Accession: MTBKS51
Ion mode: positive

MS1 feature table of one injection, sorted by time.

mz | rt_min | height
433.103 | 4.43 | 3.1e1
240.066 | 4.44 | 1.3e2
535.980 | 4.44 | 1.1e2
118.031 | 4.44 | 1.0e2
455.019 | 4.44 | 8.9e1
402.112 | 4.45 | 8.4e1
130.064 | 4.45 | 6.7e1
534.978 | 4.45 | 4.6e1
421.007 | 4.45 | 4.6e1
206.051 | 4.45 | 4.2e1
423.043 | 4.45 | 3.7e1
547.128 | 4.45 | 3.4e1
205.039 | 4.46 | 4.3e1
452.021 | 4.46 | 3.7e1
239.060 | 4.46 | 2.9e1
741.205 | 4.52 | 3.6e1
225.145 | 4.55 | 1.2e2
165.128 | 4.55 | 6.6e1
154.987 | 4.55 | 3.4e1
409.174 | 4.55 | 3.2e1
182.974 | 4.57 | 2.9e1
575.153 | 4.57 | 3.3e1
528.042 | 4.59 | 5.9e1
674.091 | 4.59 | 4.4e1
128.951 | 4.60 | 7.5e1
632.060 | 4.60 | 6.1e1
311.119 | 4.63 | 3.0e1
504.182 | 4.64 | 4.5e1
538.215 | 4.64 | 3.5e1
207.138 | 4.64 | 3.2e1
341.133 | 4.64 | 3.1e1
503.172 | 4.65 | 1.2e2
186.958 | 4.67 | 7.6e1
219.099 | 4.68 | 1.0e2
460.110 | 4.69 | 6.0e1
783.270 | 4.70 | 4.7e1
374.136 | 4.72 | 4.1e1
397.154 | 4.73 | 3.2e1
237.110 | 4.74 | 7.3e1
182.972 | 4.74 | 3.3e1
373.128 | 4.76 | 4.7e1
441.122 | 4.79 | 6.9e1
436.170 | 4.79 | 4.7e1
355.109 | 4.79 | 4.5e1
325.106 | 4.79 | 3.6e1
1019.360 | 4.79 | 6.3e1
102.013 | 4.83 | 5.8e1
738.072 | 4.86 | 6.1e1
1414.163 | 4.86 | 5.6e1
367.010 | 4.86 | 4.0e1
350.001 | 4.87 | 1.2e2
379.035 | 4.87 | 9.4e1
363.062 | 4.87 | 9.0e1
633.086 | 4.87 | 8.0e1
513.072 | 4.87 | 7.1e1
355.056 | 4.87 | 6.9e1
1059.108 | 4.87 | 6.6e1
351.009 | 4.87 | 6.2e1
327.061 | 4.87 | 5.9e1
733.059 | 4.87 | 5.5e1
1418.191 | 4.87 | 4.1e1
437.017 | 4.87 | 3.5e1
696.144 | 4.87 | 3.0e1
679.123 | 4.88 | 9.9e1
207.478 | 4.88 | 8.8e1
209.066 | 4.88 | 8.4e1
517.115 | 4.88 | 8.3e1
229.974 | 4.88 | 8.1e1
411.999 | 4.88 | 7.3e1
681.142 | 4.88 | 6.8e1
413.004 | 4.88 | 6.2e1
619.050 | 4.88 | 5.4e1
665.108 | 4.88 | 4.2e1
589.092 | 4.88 | 4.1e1
226.080 | 4.88 | 3.1e1
392.032 | 4.89 | 1.3e2
436.022 | 4.89 | 1.2e2
393.999 | 4.89 | 7.8e1
1385.222 | 4.89 | 6.4e1
373.072 | 4.89 | 5.0e1
440.001 | 4.89 | 3.5e1
436.167 | 4.90 | 1.2e2
239.091 | 4.91 | 7.4e1
441.126 | 4.91 | 6.7e1
450.188 | 4.91 | 4.3e1
365.164 | 4.95 | 7.1e1
437.010 | 4.95 | 3.9e1
379.038 | 4.96 | 1.2e2
339.062 | 4.96 | 9.5e1
706.107 | 4.96 | 8.0e1
703.117 | 4.96 | 7.5e1
395.997 | 4.96 | 4.8e1
339.066 | 4.96 | 8.7e1
719.074 | 4.96 | 8.2e1
393.986 | 4.96 | 7.5e1
372.120 | 4.96 | 7.4e1
649.112 | 4.96 | 5.5e1
251.181 | 5.03 | 3.2e1
102.015 | 5.04 | 4.7e1
154.990 | 5.04 | 3.7e1
